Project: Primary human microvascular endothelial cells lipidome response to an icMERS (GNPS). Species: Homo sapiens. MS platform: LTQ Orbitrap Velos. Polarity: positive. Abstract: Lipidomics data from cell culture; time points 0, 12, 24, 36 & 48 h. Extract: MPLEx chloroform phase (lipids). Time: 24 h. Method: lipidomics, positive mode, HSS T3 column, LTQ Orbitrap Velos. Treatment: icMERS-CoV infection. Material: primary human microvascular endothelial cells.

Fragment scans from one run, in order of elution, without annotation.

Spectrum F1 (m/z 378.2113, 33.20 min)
strong (>30%): 97.0924 99.0909 111.1451 113.0928 115.0803 121.0510 126.1088 149.1130 167.1292 179.1841 279.2101 280.2130 308.2282 322.2827 336.3450 359.4016 361.4356
medium (5-30%): 112.1535 137.0997 210.1828 304.3332 307.3569

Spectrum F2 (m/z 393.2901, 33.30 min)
strong (>30%): 149.0211 150.0425 151.1094 280.1470 281.1667 335.3770 375.3733 376.2878
medium (5-30%): 109.1045 113.1468 114.1186 123.0733 137.1732 165.1240 167.1450 167.9871 169.1209 179.1277 262.1650 263.2327 351.3984 357.4140

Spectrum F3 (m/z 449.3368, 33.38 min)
strong (>30%): 431.3770
medium (5-30%): 123.0328 389.3009 391.3532
weak (<5%): 137.1264 139.1760 165.2009 179.1399 193.1136 221.1738 277.2639 279.3446 291.2354 323.3785 351.3399 375.3406 376.4211 393.3489 403.3446 405.4331 421.4734 432.4485

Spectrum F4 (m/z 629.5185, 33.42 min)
strong (>30%): 517.3970 629.5224
medium (5-30%): 431.3365 475.3994 543.4612
weak (<5%): 95.0853 109.1009 341.3050 363.2737 364.2817 388.2816 444.3448 461.3350 487.3993 500.4070 555.4609 556.4684 557.4755 614.4987

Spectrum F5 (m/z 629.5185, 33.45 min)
strong (>30%): 517.4486
medium (5-30%): 341.3239 431.3485 487.4415 518.4406 543.4930
weak (<5%): 342.3320 363.3835 364.3535 461.3781 475.4429 476.4366 500.4417 556.5397 573.5710 599.6019 611.5998 612.5424 614.5373

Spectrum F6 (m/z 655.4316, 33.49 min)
strong (>30%): 637.5693 638.3146
medium (5-30%): 371.3069 529.3772 543.4160 597.5472 599.3409
weak (<5%): 227.2897 255.1994 281.2357 295.2051 328.3535 447.4126 449.2936 518.7621 567.5354 579.4672 581.3442 595.6614 619.4633 620.4203 647.0486

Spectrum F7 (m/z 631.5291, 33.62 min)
strong (>30%): 631.5319
medium (5-30%): 476.4046 518.4033 519.4064
weak (<5%): 363.2737 364.2770 431.3365 432.3396 433.3412 475.3989 477.4095 501.4111 517.3962 544.4639 545.4676 558.4815 615.5065 616.5098

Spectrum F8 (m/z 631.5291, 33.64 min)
strong (>30%): 518.4744 519.4427
medium (5-30%): 432.3589 475.4337 476.4230 477.4458 517.4948 544.5243 545.5166
weak (<5%): 363.3080 364.2829 365.3306 431.3652 433.3365 462.3766 488.5521 489.4580 501.4673 558.5230 613.6082 615.5737 616.5995

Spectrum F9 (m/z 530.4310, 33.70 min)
strong (>30%): 292.1350 474.2662 512.4087 513.3459
medium (5-30%): 293.2113 417.1908 418.2658 447.4189 448.3035 456.3881 473.3136 475.2853 485.3824 495.4485
weak (<5%): 209.1740 247.9677 264.2780 449.3904 458.6654 486.4788

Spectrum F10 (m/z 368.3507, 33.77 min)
strong (>30%): 298.3103 350.3416 368.3556
medium (5-30%): 270.3157 282.3155 310.3108 322.3472 323.3318 326.3416 340.3574
weak (<5%): 95.0854 97.1007 99.0437 106.0860 109.1010 111.1167 112.0758 123.1166 137.1322 256.2998 311.2957 353.2117

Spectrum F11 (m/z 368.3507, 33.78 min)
strong (>30%): 350.3578
medium (5-30%): 298.3293 310.3294 326.3750 340.3654 351.2780
weak (<5%): 123.1234 129.1143 137.1806 243.1017 270.3094 284.3305 294.3553 308.3476 309.3750 311.3887 312.2659 322.3840 324.3953 332.3505 337.3449 353.2540

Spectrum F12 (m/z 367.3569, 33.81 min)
strong (>30%): 95.0852 97.1009 109.1010 111.1167 121.1011 123.1167 137.1326 149.1324 151.1478 367.3539
medium (5-30%): 107.0852 111.0803 125.0958 125.1324 135.1169 139.1117 163.1481 165.1636 311.1624 322.3110 339.2309 349.3478

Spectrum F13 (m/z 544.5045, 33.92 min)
strong (>30%): 544.5060
medium (5-30%): 140.1433 405.3695 432.3796
weak (<5%): 293.2451 431.3846 432.2387 488.3022

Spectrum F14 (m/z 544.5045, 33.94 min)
strong (>30%): 405.3595 432.3545 544.5056
medium (5-30%): 140.1247 431.4250 433.4037 488.2481 489.3029 501.4077 526.4141 527.4962
weak (<5%): 293.1138 406.3740 439.3807 476.4146 483.5562 487.3245 509.4781

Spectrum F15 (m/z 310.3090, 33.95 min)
strong (>30%): 198.1837 212.1626 226.2518 240.2090 254.3010 310.3077
medium (5-30%): 69.0814 72.0069 83.1081 125.1508 142.1418 156.1246 170.2071 268.2800 274.2661 292.3591 293.3539
weak (<5%): 85.1052 124.0950 165.1572 178.2152 265.2672

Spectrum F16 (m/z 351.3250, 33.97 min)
strong (>30%): 95.0852 97.1008 109.1010 111.1166 123.1167 137.1325 141.0910 151.1480 165.1273 165.1637 179.1794 183.1380 333.3148 351.3212
medium (5-30%): 113.0595 137.0960 179.1430 193.1586 197.1536 207.1743 221.1903 249.2211

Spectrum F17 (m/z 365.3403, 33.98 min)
strong (>30%): 95.0852 97.1009 109.1010 111.1166 113.0595 123.0804 123.1167 127.0752 137.0961 137.1324 151.1481 155.1067 165.1638 347.3306 365.3445
medium (5-30%): 141.0909 151.1119 165.1273 169.1223 179.1428 183.1380 319.3363

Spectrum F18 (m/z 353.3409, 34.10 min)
strong (>30%): 109.1011 149.1325 353.3383
medium (5-30%): 95.0853 97.1010 107.0854 111.1167 121.1012 123.1168 125.0960 125.1323 127.1116 135.1167 137.1326 151.1481 163.1482 165.1639 167.1431 191.1796 277.2892 317.3206 335.3316

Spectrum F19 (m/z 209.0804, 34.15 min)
strong (>30%): 149.0081 167.0457 191.0812
weak (<5%): 100.0468 111.0921 121.1202 135.1398 139.1200 153.0750 163.0918 181.2209

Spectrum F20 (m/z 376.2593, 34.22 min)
strong (>30%): 207.1605 208.1397 263.2749 264.1945 293.2794 358.3555 359.2465
medium (5-30%): 151.1963 152.0385 165.1829 179.1781 250.2964 294.2854 302.3735 303.3312 313.0003 319.3846 320.3386 321.1946 330.9489
weak (<5%): 273.3369 292.2776

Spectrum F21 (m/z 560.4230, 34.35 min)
strong (>30%): 250.2341 473.3577 504.4019 541.4833 542.4736 543.3870
medium (5-30%): 251.2668 335.3829 417.2290 441.3340 447.4073 457.5551 474.3842 476.3831 497.5354 501.4212 502.4861 503.4257 514.4683 515.3944 524.4351 525.4548

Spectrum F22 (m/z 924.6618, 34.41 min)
strong (>30%): 227.2007
medium (5-30%): 199.1694 255.2320
weak (<5%): 111.0439 155.0703 171.1381 283.2632

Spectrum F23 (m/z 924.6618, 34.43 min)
strong (>30%): 227.1648
medium (5-30%): 199.1185 255.1653 283.2813 907.6365
weak (<5%): 271.2201 343.1940 359.2556 487.3417 513.4358 531.3655 681.5417 906.7639

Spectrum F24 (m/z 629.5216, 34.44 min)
strong (>30%): 517.3973 629.5229
medium (5-30%): 431.3366 475.3997 543.4616
weak (<5%): 140.1071 363.2742 364.2824 388.2816 444.3454 461.3355 487.3999 500.4063 555.4629 556.4678 557.4776 573.4584 614.4994

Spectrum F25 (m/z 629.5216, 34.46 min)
strong (>30%): 517.4360
medium (5-30%): 431.3762 487.4354 543.5142
weak (<5%): 341.3222 364.3221 461.3731 475.4780 500.4682 518.4291 573.5198 599.5700 614.5487

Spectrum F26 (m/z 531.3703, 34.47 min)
strong (>30%): 473.3465 476.3118 514.4292 515.3348
medium (5-30%): 420.1586 472.3388 475.4886 497.5151 513.5400 523.5920
weak (<5%): 309.2830 363.4322 405.3029 417.4528 446.4943 453.8757 458.4380 487.4647 488.3994 490.4176 496.5451 500.4835

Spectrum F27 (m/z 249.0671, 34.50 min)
strong (>30%): 123.0969 231.2175
medium (5-30%): 109.1259 127.1336 135.0998 139.1071 149.1598 175.1527 176.1038 177.2090 179.0315 189.1939 191.1844 193.2301 221.1385
weak (<5%): 69.1010 70.9867 125.1102 155.1230 164.2121 187.1175 213.1451

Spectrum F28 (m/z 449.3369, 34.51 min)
strong (>30%): 431.3977
medium (5-30%): 165.1280 389.3769 391.3480 413.4729 432.2547
weak (<5%): 127.1078 137.1422 151.1285 179.2205 191.2131 242.2509 309.2158 337.3256 365.4293 371.2358 373.3870 393.4197 403.4180 407.3615 419.4002 421.2987

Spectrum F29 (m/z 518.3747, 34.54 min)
strong (>30%): 361.1928 417.2553 473.3175
medium (5-30%): 432.3395
weak (<5%): 305.1307 363.2727 364.2792 431.3349 488.4001

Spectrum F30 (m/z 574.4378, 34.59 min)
strong (>30%): 529.5212 555.5758 556.5062 557.4728
medium (5-30%): 461.4514 462.3108 473.4640 504.5043 514.4996 515.5254 516.5114 517.5546 518.3152 519.0142 528.8747 530.4854 538.4781 539.3774 558.3688 559.8255 565.3741 565.9986

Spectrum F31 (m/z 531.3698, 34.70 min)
strong (>30%): 475.3690 513.4784
medium (5-30%): 473.3505 474.3631 486.4706 487.5346 489.3021 514.4760
weak (<5%): 193.0531 251.3024 265.3113 310.3709 419.1639 431.4408 435.4016 457.5551 459.4039 471.6620 476.2504 485.4410 495.5846 497.4560

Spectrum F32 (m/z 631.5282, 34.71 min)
strong (>30%): 631.5305
medium (5-30%): 432.3395 476.4034 518.4012 519.4041
weak (<5%): 363.2727 364.2772 431.3364 433.3430 462.3369 475.3994 477.4067 488.4026 489.4040 501.4110 517.3974 544.4651 545.4678 557.4732 558.4805 615.5055 616.5076

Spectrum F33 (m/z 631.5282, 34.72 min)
strong (>30%): 518.5001 519.4303
medium (5-30%): 431.4333 432.3929 433.3563 476.4715 488.4675 517.5234 544.5099 545.4767
weak (<5%): 364.3101 365.3220 462.3609 463.4484 475.4655 477.4287 487.5096 489.4518 501.4574 543.5316 558.5327 615.5790

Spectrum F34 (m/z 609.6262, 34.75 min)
strong (>30%): 227.2005 283.2652 312.3255 355.0703 553.3058 591.3618
medium (5-30%): 109.1012 139.8487 142.9629 195.0716 255.2319 285.0070 298.3101 439.2022 453.4045 479.2339 495.2678 497.2435 535.2983 554.3018

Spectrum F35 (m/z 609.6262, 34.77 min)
strong (>30%): 312.3580
medium (5-30%): 298.3712 355.1833 553.3765 591.4826 592.5009 598.1286
weak (<5%): 227.2381 255.2589 283.1901 535.3683 546.5152 549.4257 551.4401 552.4953 554.4727 564.5803 574.6131 577.4769 593.5549

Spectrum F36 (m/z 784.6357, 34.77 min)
strong (>30%): 184.0734 312.3257 361.1928
medium (5-30%): 120.9660 207.9981 305.1297 312.3617 417.2552
weak (<5%): 110.0215 124.9998 140.0757 150.1390 282.0596 329.1858 387.7574 411.8457 447.8362 480.5656 577.5143 683.2379 683.3024 725.1491

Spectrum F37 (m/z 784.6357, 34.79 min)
strong (>30%): 473.3176
medium (5-30%): 312.3670 417.2496
weak (<5%): 184.1293 208.0165 361.2566 473.9202 577.5898 599.6049 697.6362 766.7576 767.5901

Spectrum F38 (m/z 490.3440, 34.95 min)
strong (>30%): 377.1886 378.1903 378.2985 434.2563
medium (5-30%): 117.9334 123.1169 150.9902 152.1891 206.1049 207.1313 219.0037 290.7299 303.9127 469.5085

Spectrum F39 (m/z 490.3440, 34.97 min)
strong (>30%): 472.4219 473.3520
medium (5-30%): 329.2575 378.4083 434.3289 455.4573
weak (<5%): 151.1522 336.3574 347.0414 364.3892 377.2863 388.3814 418.3658 427.4126 432.5163 433.3968 444.3975 454.7249 474.0916 474.8026

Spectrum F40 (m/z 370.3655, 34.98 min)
strong (>30%): 352.3459
medium (5-30%): 314.2747 324.4004 334.3457 335.3134 353.2952 370.3707
weak (<5%): 83.1113 95.0511 97.1017 109.0961 123.1482 125.1384 167.1192 183.2061 305.3091 310.3096 311.2983 317.3924 325.3236 340.3265 342.3877

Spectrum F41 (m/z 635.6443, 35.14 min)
strong (>30%): 523.2605
medium (5-30%): 467.1970 579.3233
weak (<5%): 140.1446 241.1417 406.4812 411.1325 414.9438 439.1686 621.7521

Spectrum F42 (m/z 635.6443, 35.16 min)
strong (>30%): 338.3436 579.3774
medium (5-30%): 580.4684 617.5632 618.6273
weak (<5%): 303.3683 321.3637 338.9756 523.3729 575.6135 577.5707 599.5381 603.4776 624.1973

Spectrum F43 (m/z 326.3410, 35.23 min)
strong (>30%): 256.2977 258.2194 298.3184 308.2938
medium (5-30%): 111.0499 228.2776 242.2728 250.2270 251.0086 255.2751 266.2928 267.2470 269.2293 280.3481 284.3367 290.2838 291.2141 309.3534
weak (<5%): 157.1650 186.2139 238.2770 281.2843

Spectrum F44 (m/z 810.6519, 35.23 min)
strong (>30%): 184.0733 207.9982
medium (5-30%): 95.0852 120.9660 227.2002 338.3414 339.2910 361.1904 603.5339 625.5195
weak (<5%): 105.0352 123.1179 133.1742 163.0520 265.2541 299.0245 339.3217 587.7903 657.2944 706.5085 753.3517 758.5395

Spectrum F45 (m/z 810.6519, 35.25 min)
strong (>30%): 473.3074
medium (5-30%): 338.3762 417.2982 625.6306
weak (<5%): 207.9486 227.1612 361.2110 603.6125 626.5364 669.7145 712.6958 723.6875 775.6901 792.7604 793.7062

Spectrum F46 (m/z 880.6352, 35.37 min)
strong (>30%): 227.1551
medium (5-30%): 255.1907 863.5763
weak (<5%): 199.1223 283.2821 359.2373 487.3062 531.2712 681.4656 793.5833 862.6632

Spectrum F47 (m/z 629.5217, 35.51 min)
strong (>30%): 517.3972 629.5228
medium (5-30%): 431.3366 475.3997 543.4615
weak (<5%): 363.2741 364.2821 388.2816 390.2972 444.3443 461.3351 487.3994 500.4073 555.4632 556.4708 557.4766 573.4611 614.4992

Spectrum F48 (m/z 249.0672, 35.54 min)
strong (>30%): 231.1668
medium (5-30%): 109.0475 121.0248 127.1614 135.1785 149.1773 151.0805 163.1705 165.1290 175.1791 176.1427 179.2188 189.2382 191.0977 207.2456 213.1923 221.2300
weak (<5%): 125.1577 139.0614 187.1834 205.1924 232.1878

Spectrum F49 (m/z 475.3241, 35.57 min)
strong (>30%): 418.3488 419.2749
medium (5-30%): 362.2367 363.2334 417.3385
weak (<5%): 321.2876 361.2086 457.4339

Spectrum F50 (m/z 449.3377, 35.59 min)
strong (>30%): 431.4763
medium (5-30%): 151.1415 391.2205 393.3492 413.4660 419.3871 432.4276
weak (<5%): 109.0730 137.1025 179.1772 181.1204 191.1566 193.1595 221.2180 307.3503 321.3781 333.4084 347.3317 361.2969 371.2844 375.4043 403.3757

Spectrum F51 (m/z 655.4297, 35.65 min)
strong (>30%): 543.3920 637.5042
medium (5-30%): 341.1990 367.2460 369.1421 371.2953 529.3136 567.6536 581.5286 597.5905 599.3953 619.6672 620.4542 638.4743
weak (<5%): 309.2570 311.2613 325.2299 501.5201 525.2116 570.5861 592.7718 608.8699

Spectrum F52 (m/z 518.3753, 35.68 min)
strong (>30%): 361.1927 417.2551 432.3390 473.3172
medium (5-30%): 431.3359
weak (<5%): 203.1069 245.1520 273.1486 305.1287 309.2780 362.2668 363.2733 364.2779 389.2866 391.2978 459.4169 460.4212 462.3382 488.4004

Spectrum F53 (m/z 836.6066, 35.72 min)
strong (>30%): 227.1645 651.5726
medium (5-30%): 255.2093 819.7045
weak (<5%): 199.1988 283.2720 359.2353 487.3488 531.3832 652.4573 749.5715 777.6174 818.7303

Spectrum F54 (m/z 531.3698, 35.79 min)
strong (>30%): 475.3365 513.4670
medium (5-30%): 457.3409 459.4035 471.3805 473.4702 474.3291 486.4807 512.8524 514.3599
weak (<5%): 221.1059 269.1105 325.2278 375.2952 403.3843 405.4903 415.1392 419.4611 489.5804 495.3283 496.3490 499.6537

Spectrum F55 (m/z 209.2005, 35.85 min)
strong (>30%): 149.0285 167.0054 191.0778
medium (5-30%): 139.1852 182.2325
weak (<5%): 95.1136 113.0512 123.0897 135.1759 150.0217 152.0642 153.1438 163.1288 165.1889 173.1658 177.0964 181.1592 189.7978

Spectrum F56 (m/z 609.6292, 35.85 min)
strong (>30%): 312.3260 439.2023 479.2336 497.2442 535.2973 553.3069 591.3607
medium (5-30%): 109.8436 123.1189 296.3309 298.3103 331.3266 352.3936 383.1399 423.1721 495.2647
weak (<5%): 175.1112 184.0708 269.2036 460.9819

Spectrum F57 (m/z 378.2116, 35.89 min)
strong (>30%): 322.2688 360.3446
medium (5-30%): 109.1439 113.1404 115.1491 123.0976 124.1219 151.1933 167.0926 191.1352 248.2861 264.3228 266.1552 280.2781 308.3343 319.6758 321.2062 333.3131 343.2405 350.4348 361.2024 363.3091

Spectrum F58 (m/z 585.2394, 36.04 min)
strong (>30%): 567.6567 568.2961
medium (5-30%): 211.2036 340.0318 475.4270 529.3995 566.7094
weak (<5%): 419.3626 441.4306 442.4496 473.4124 527.5003 528.5394

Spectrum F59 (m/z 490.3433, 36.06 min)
strong (>30%): 377.1876 378.1909 434.2530
medium (5-30%): 321.1248 322.1270 433.2505
weak (<5%): 111.0794 173.9855 189.9246 221.8897 346.1836 363.2860

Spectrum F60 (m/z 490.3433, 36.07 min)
strong (>30%): 434.2378
medium (5-30%): 377.1355 378.2515 433.2655 455.3539 472.3417 473.3224
weak (<5%): 375.1384 430.4191 432.1700 434.8832 445.4369 447.5154 454.4643 481.7722

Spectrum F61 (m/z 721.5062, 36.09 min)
strong (>30%): 661.5228 663.4944 686.7385 702.9984 703.6924 704.6028 709.8771
medium (5-30%): 184.0576 459.3384 589.5416 606.7040 623.5492 631.6092 645.5504 662.7907 665.4714 673.5692 677.7657 685.7421 695.0589 705.9679 710.5565

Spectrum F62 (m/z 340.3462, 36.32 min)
strong (>30%): 305.3378 323.3518
medium (5-30%): 322.3960
weak (<5%): 95.1319 97.1139 110.0741 123.1007 135.1287 143.1710 150.1258 151.1236 213.2113 227.2774 242.2799 255.2669 256.3244 269.3009 270.3052 283.2980 303.3519 305.9649 312.3173

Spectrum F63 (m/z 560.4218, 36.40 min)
strong (>30%): 473.3093 542.5413 543.4976
medium (5-30%): 277.1927 341.1465 363.3815 416.0329 462.5459 476.3890 486.4437 497.4789 499.5247 501.5102 504.4817 515.4738 517.4207 524.7162 525.3773 541.6792 544.6127 545.4063 550.8882
